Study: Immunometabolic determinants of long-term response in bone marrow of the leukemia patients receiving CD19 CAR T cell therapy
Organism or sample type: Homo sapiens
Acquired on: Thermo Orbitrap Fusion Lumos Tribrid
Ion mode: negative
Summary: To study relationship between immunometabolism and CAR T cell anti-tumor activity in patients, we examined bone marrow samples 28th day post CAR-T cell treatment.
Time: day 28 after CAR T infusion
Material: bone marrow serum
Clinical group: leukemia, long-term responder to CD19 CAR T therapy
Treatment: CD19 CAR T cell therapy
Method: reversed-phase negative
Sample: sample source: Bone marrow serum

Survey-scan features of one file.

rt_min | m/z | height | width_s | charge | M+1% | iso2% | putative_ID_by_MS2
0.04 | 386.8411 | 1.5e6 | 4 | 1 | 12 | - |
0.05 | 416.7970 | 1.9e6 | 4 | 1 | 18 | - |
0.06 | 344.8666 | 2.0e6 | 10 | 1 | 14 | - |
0.08 | 453.7867 | 1.7e6 | 8 | 1 | 14 | 22 |
0.14 | 307.8561 | 3.7e6 | 16 | - | - | - |
0.26 | 146.9386 | 2.7e6 | 11 | - | - | - |
0.38 | 116.9285 | 1.1e7 | 47 | - | - | - |
0.38 | 207.9311 | 2.7e6 | 46 | - | - | - |
0.38 | 352.8537 | 2.0e6 | 41 | 1 | 9 | - |
0.39 | 235.9261 | 9.5e6 | 46 | - | - | - |
0.39 | 145.9309 | 2.4e6 | 46 | - | - | - |
0.73 | 198.9364 | 7.2e6 | 51 | - | - | - |
0.85 | 158.9786 | 9.1e6 | 5 | 1 | 12 | 15 |
0.85 | 272.9589 | 3.9e6 | 5 | 1 | 25 | 27 |
0.85 | 288.9365 | 2.0e6 | 5 | 1 | 14 | 11 |
0.85 | 275.9059 | 1.9e6 | 6 | 1 | 16 | 14 |
0.86 | 174.9561 | 4.3e6 | 6 | 1 | 4 | - |
0.86 | 130.9836 | 1.5e6 | 6 | 1 | 14 | 16 |
0.89 | 362.9409 | 6.6e6 | 5 | 1 | 17 | 13 |
0.89 | 226.9660 | 3.7e6 | 4 | 1 | 12 | 15 |
0.89 | 294.9535 | 2.9e6 | 4 | 1 | 15 | 13 |
0.89 | 334.9114 | 1.4e6 | 3 | - | - | - |
0.90 | 566.9034 | 2.9e6 | 4 | 1 | 24 | 16 |
0.90 | 634.8915 | 2.5e6 | 5 | 1 | 26 | 19 |
0.90 | 430.9287 | 2.5e6 | 5 | 1 | 18 | 13 |
0.90 | 498.9160 | 2.4e6 | 5 | 1 | 23 | 16 |
0.90 | 702.8787 | 2.1e6 | 4 | 1 | 26 | 20 |
0.91 | 770.8660 | 1.6e6 | 4 | 1 | 27 | 18 |
0.92 | 849.8508 | 1.4e6 | 4 | 1 | 25 | - |
0.98 | 1098.8036 | 3.6e6 | 5 | 1 | 24 | - |
0.98 | 1200.7849 | 2.5e6 | 5 | 1 | 22 | - |
0.98 | 1166.7905 | 2.1e6 | 5 | 1 | 21 | - |
0.98 | 1268.7719 | 1.4e6 | 4 | - | - | - |
0.99 | 588.8981 | 1.0e8 | 6 | 1 | 10 | 4 |
0.99 | 520.9103 | 9.9e7 | 6 | 1 | 8 | 4 |
0.99 | 656.8859 | 7.0e7 | 6 | 1 | 12 | 4 |
0.99 | 724.8732 | 6.4e7 | 6 | 1 | 13 | 4 |
0.99 | 792.8606 | 5.0e7 | 6 | 1 | 14 | 4 |
0.99 | 860.8477 | 3.3e7 | 6 | 1 | 15 | - |
0.99 | 758.8670 | 2.2e7 | 5 | 1 | 13 | - |
0.99 | 928.8355 | 2.2e7 | 6 | 1 | 16 | 4 |
0.99 | 826.8546 | 1.9e7 | 5 | 1 | 16 | - |
0.99 | 604.8723 | 1.7e7 | 5 | 1 | 9 | 11 |
0.99 | 690.8797 | 1.5e7 | 6 | 1 | 13 | - |
0.99 | 672.8600 | 1.5e7 | 6 | 1 | 12 | 9 |
0.99 | 740.8472 | 1.5e7 | 6 | 1 | 13 | 11 |
0.99 | 894.8418 | 1.4e7 | 5 | 1 | 16 | - |
0.99 | 996.8229 | 1.3e7 | 5 | 1 | 16 | - |
0.99 | 808.8345 | 1.2e7 | 6 | 1 | 19 | 10 |
0.99 | 766.8542 | 1.2e7 | 5 | 1 | 19 | - |
0.99 | 834.8417 | 1.1e7 | 5 | 1 | 21 | - |
0.99 | 800.8477 | 1.1e7 | 5 | 1 | 20 | - |
0.99 | 732.8603 | 1.0e7 | 5 | 1 | 18 | - |
0.99 | 868.8348 | 9.5e6 | 4 | 1 | 21 | - |
0.99 | 902.8289 | 9.3e6 | 4 | 1 | 23 | - |
0.99 | 876.8218 | 8.6e6 | 6 | 1 | 19 | 11 |
0.99 | 962.8291 | 8.5e6 | 5 | 1 | 14 | - |
0.99 | 698.8670 | 8.1e6 | 5 | 1 | 18 | - |
0.99 | 1064.8106 | 7.9e6 | 5 | 1 | 20 | - |
0.99 | 936.8226 | 6.6e6 | 4 | 1 | 24 | - |
0.99 | 759.3687 | 6.1e6 | 5 | 2 | 47 | - |
0.99 | 1030.8165 | 5.8e6 | 5 | 1 | 17 | - |
0.99 | 944.8092 | 5.7e6 | 5 | 1 | 21 | - |
0.99 | 793.3626 | 5.7e6 | 5 | 2 | 125 | - |
0.99 | 827.3563 | 5.3e6 | 5 | 2 | 57 | - |
0.99 | 970.8165 | 5.2e6 | 5 | 1 | 27 | - |
0.99 | 725.3751 | 5.2e6 | 5 | - | - | - |
0.99 | 1132.7977 | 5.1e6 | 5 | 1 | 19 | - |
0.99 | 861.3497 | 4.9e6 | 5 | 2 | 101 | - |
0.99 | 664.8730 | 4.9e6 | 5 | 1 | 14 | - |
0.99 | 1038.8037 | 4.6e6 | 5 | 1 | 20 | - |
0.99 | 895.3434 | 4.6e6 | 5 | 1 | 13 | - |
0.99 | 1004.8100 | 4.3e6 | 5 | 1 | 30 | - |
0.99 | 622.8921 | 4.3e6 | 5 | 1 | 12 | - |
0.99 | 691.3813 | 4.0e6 | 5 | 2 | 51 | - |
0.99 | 1012.7968 | 3.9e6 | 5 | 1 | 26 | 13 |
0.99 | 1072.7972 | 3.5e6 | 5 | - | - | - |
0.99 | 835.3432 | 3.4e6 | 4 | 2 | 70 | - |
0.99 | 963.3311 | 3.3e6 | 5 | 1 | 9 | - |
0.99 | 929.3372 | 3.2e6 | 5 | 2 | 108 | - |
0.99 | 801.3493 | 3.2e6 | 5 | 2 | 69 | - |
0.99 | 1106.7910 | 3.1e6 | 4 | 1 | 23 | - |
0.99 | 842.8284 | 3.1e6 | 3 | 1 | 18 | - |
0.99 | 733.3620 | 2.8e6 | 5 | 2 | 65 | - |
0.99 | 774.8409 | 2.7e6 | 4 | 1 | 31 | - |
0.99 | 657.3877 | 2.7e6 | 5 | - | - | - |
0.99 | 869.3365 | 2.6e6 | 5 | 2 | 76 | - |
0.99 | 1080.7842 | 2.5e6 | 5 | 1 | 33 | - |
0.99 | 767.3556 | 2.5e6 | 5 | 2 | 88 | - |
0.99 | 903.3303 | 2.5e6 | 5 | 2 | 87 | - |
0.99 | 910.8156 | 2.3e6 | 3 | - | - | - |
0.99 | 937.3243 | 2.3e6 | 5 | 2 | 71 | - |
0.99 | 997.3246 | 2.2e6 | 5 | 2 | 91 | - |
0.99 | 699.3685 | 2.1e6 | 5 | 2 | 70 | - |
0.99 | 630.8807 | 2.1e6 | 5 | 1 | 18 | - |
0.99 | 1140.7844 | 2.0e6 | 4 | 1 | 39 | - |
0.99 | 1065.3119 | 1.9e6 | 4 | 2 | 83 | - |
0.99 | 1031.3184 | 1.8e6 | 5 | - | - | - |
0.99 | 706.8537 | 1.8e6 | 4 | - | - | - |
0.99 | 1005.3118 | 1.7e6 | 5 | 2 | 73 | - |
0.99 | 1174.7782 | 1.6e6 | 5 | 1 | 31 | - |
0.99 | 1046.7910 | 1.6e6 | 4 | - | - | - |
0.99 | 1073.2992 | 1.6e6 | 3 | - | - | - |
0.99 | 978.8032 | 1.6e6 | 5 | - | - | - |
0.99 | 1047.4728 | 1.6e6 | 2 | - | - | - |
0.99 | 1148.7716 | 1.5e6 | 5 | - | - | - |
0.99 | 971.3179 | 1.5e6 | 5 | 2 | 92 | - |
0.99 | 1039.3053 | 1.5e6 | 4 | - | - | - |
0.99 | 1019.4851 | 1.5e6 | 2 | - | - | - |
0.99 | 1208.7717 | 1.4e6 | 3 | - | - | - |
1.00 | 452.9231 | 9.9e7 | 6 | 1 | 7 | 3 |
1.00 | 316.9480 | 7.6e7 | 6 | 1 | 5 | 2 |
1.00 | 384.9352 | 7.4e7 | 6 | 1 | 7 | 3 |
1.00 | 112.9857 | 7.0e7 | 2 | 1 | 2 | 1 |
1.00 | 248.9604 | 6.7e7 | 6 | 1 | 5 | 2 |
1.00 | 536.8843 | 1.7e7 | 5 | 1 | 9 | 8 |
1.00 | 180.9731 | 1.2e7 | 7 | 1 | 4 | - |
1.00 | 468.8969 | 1.1e7 | 5 | - | - | - |
1.00 | 400.9095 | 5.5e6 | 5 | 1 | 7 | - |
1.00 | 332.9220 | 2.9e6 | 5 | - | - | - |
1.00 | 620.8466 | 1.5e6 | 5 | - | - | - |
1.01 | 714.8443 | 1.3e7 | 2 | - | - | - |
1.01 | 782.8313 | 1.1e7 | 2 | 1 | 24 | - |
1.01 | 850.8184 | 6.3e6 | 2 | - | - | - |
1.01 | 787.8463 | 5.2e6 | 2 | - | - | - |
1.01 | 753.8523 | 5.0e6 | 2 | - | - | - |
1.01 | 685.8651 | 4.7e6 | 3 | - | - | - |
1.01 | 821.8399 | 4.6e6 | 2 | - | - | - |
1.01 | 918.8058 | 4.0e6 | 2 | - | - | - |
1.01 | 855.8336 | 3.8e6 | 2 | - | - | - |
1.01 | 761.8403 | 3.7e6 | 2 | - | - | - |
1.01 | 829.8280 | 3.6e6 | 2 | - | - | - |
1.01 | 816.8245 | 2.6e6 | 2 | - | - | - |
1.01 | 756.8227 | 2.6e6 | 3 | - | - | - |
1.01 | 824.8102 | 2.2e6 | 3 | 1 | 66 | - |
1.01 | 897.8149 | 2.2e6 | 2 | - | - | - |
1.01 | 986.7931 | 2.1e6 | 2 | - | - | - |
1.01 | 688.8350 | 2.1e6 | 3 | - | - | - |
1.01 | 732.8166 | 1.7e6 | 2 | - | - | - |
1.01 | 892.7974 | 1.6e6 | 2 | - | - | - |
1.01 | 884.8111 | 1.5e6 | 2 | - | - | - |
1.02 | 112.9856 | 6.8e7 | 8 | 1 | 2 | 1 |
1.02 | 510.8813 | 2.7e7 | 2 | - | - | - |
1.02 | 578.8690 | 2.5e7 | 2 | - | - | - |
1.02 | 442.8943 | 2.5e7 | 2 | - | - | - |
1.02 | 374.9064 | 2.2e7 | 2 | - | - | - |
1.02 | 646.8570 | 1.7e7 | 2 | - | - | - |
1.02 | 102.9568 | 1.2e7 | 3 | - | - | - |
1.02 | 580.8664 | 7.9e6 | 2 | - | - | - |
1.02 | 444.8914 | 7.4e6 | 2 | - | - | - |
1.02 | 104.9539 | 5.1e6 | 3 | - | - | - |
1.02 | 170.9443 | 1.9e6 | 3 | - | - | - |
1.03 | 278.8296 | 3.4e6 | 2 | - | - | - |
1.03 | 276.8325 | 2.6e6 | 2 | - | - | - |
1.03 | 154.0623 | 2.3e6 | 4 | - | - | - |
1.04 | 268.8010 | 1.9e7 | 2 | - | - | - |
1.04 | 270.7981 | 1.3e7 | 2 | - | - | - |
1.04 | 266.8040 | 1.2e7 | 2 | - | - | - |
1.04 | 203.0205 | 7.0e6 | 2 | - | - | - |
1.04 | 326.7599 | 5.6e6 | 2 | - | - | - |
1.04 | 500.6359 | 5.1e6 | 2 | - | - | - |
1.04 | 444.6745 | 5.1e6 | 2 | - | - | - |
1.04 | 328.7569 | 4.5e6 | 2 | - | - | - |
1.04 | 442.6774 | 4.4e6 | 2 | - | - | - |
1.04 | 272.7951 | 4.1e6 | 2 | - | - | - |
1.04 | 318.9381 | 2.6e6 | 2 | - | - | - |
1.04 | 205.0175 | 2.4e6 | 2 | - | - | - |
1.04 | 610.7315 | 2.3e6 | 2 | - | - | - |
1.04 | 670.6861 | 1.5e6 | 2 | - | - | - |
1.05 | 145.0620 | 2.5e7 | 2 | 1 | 7 | - | Glutamine, C5H10N2O3 [M-H]-
1.05 | 124.0075 | 6.4e6 | 2 | - | - | - |
1.05 | 210.8425 | 4.3e6 | 4 | - | - | - |
1.05 | 260.9792 | 3.3e6 | 2 | - | - | - |
1.05 | 208.8454 | 3.3e6 | 4 | - | - | - |
1.05 | 152.8839 | 3.3e6 | 5 | - | - | - |
1.05 | 150.8868 | 3.1e6 | 5 | - | - | - |
1.05 | 181.9662 | 2.5e6 | 2 | - | - | - |
1.05 | 262.9762 | 2.2e6 | 2 | - | - | - |
1.05 | 212.8397 | 2.1e6 | 4 | - | - | - |
1.05 | 127.0514 | 2.1e6 | 2 | - | - | - |
1.05 | 132.0303 | 1.5e6 | 2 | - | - | - |
1.06 | 146.0460 | 7.9e6 | 2 | 1 | 6 | - | glutamic acid, C5H9NO4 [M-H]-
1.06 | 207.8370 | 5.7e6 | 19 | - | - | - |
1.06 | 225.9866 | 2.3e6 | 3 | - | - | - |
1.06 | 204.0046 | 2.0e6 | 2 | - | - | - |
1.07 | 174.0886 | 2.1e6 | 2 | - | - | - |
1.07 | 131.0827 | 1.8e6 | 3 | - | - | - |
1.07 | 303.9215 | 1.8e6 | 3 | 1 | 5 | 65 |
1.08 | 215.0330 | 1.6e8 | 3 | 1 | 7 | 34 |
1.08 | 242.0802 | 2.2e6 | 3 | 1 | 6 | - | C7H17NO6P-
1.09 | 177.8452 | 3.2e6 | 13 | 1 | 2 | 95 |
1.09 | 307.1154 | 1.6e6 | 3 | 1 | 11 | - |
1.10 | 197.8082 | 9.5e7 | 14 | - | - | - |
1.10 | 195.8117 | 7.5e7 | 15 | - | - | - |
1.10 | 199.8049 | 4.7e7 | 13 | 1 | 2 | 23 |
1.10 | 193.8164 | 4.3e6 | 15 | - | - | - |
1.10 | 198.8084 | 2.0e6 | 15 | - | - | - |
1.10 | 196.8119 | 1.6e6 | 14 | - | - | - |
1.11 | 135.0302 | 6.3e6 | 4 | 1 | 4 | 1 |
1.11 | 377.0865 | 2.6e6 | 3 | 1 | 13 | 28 |
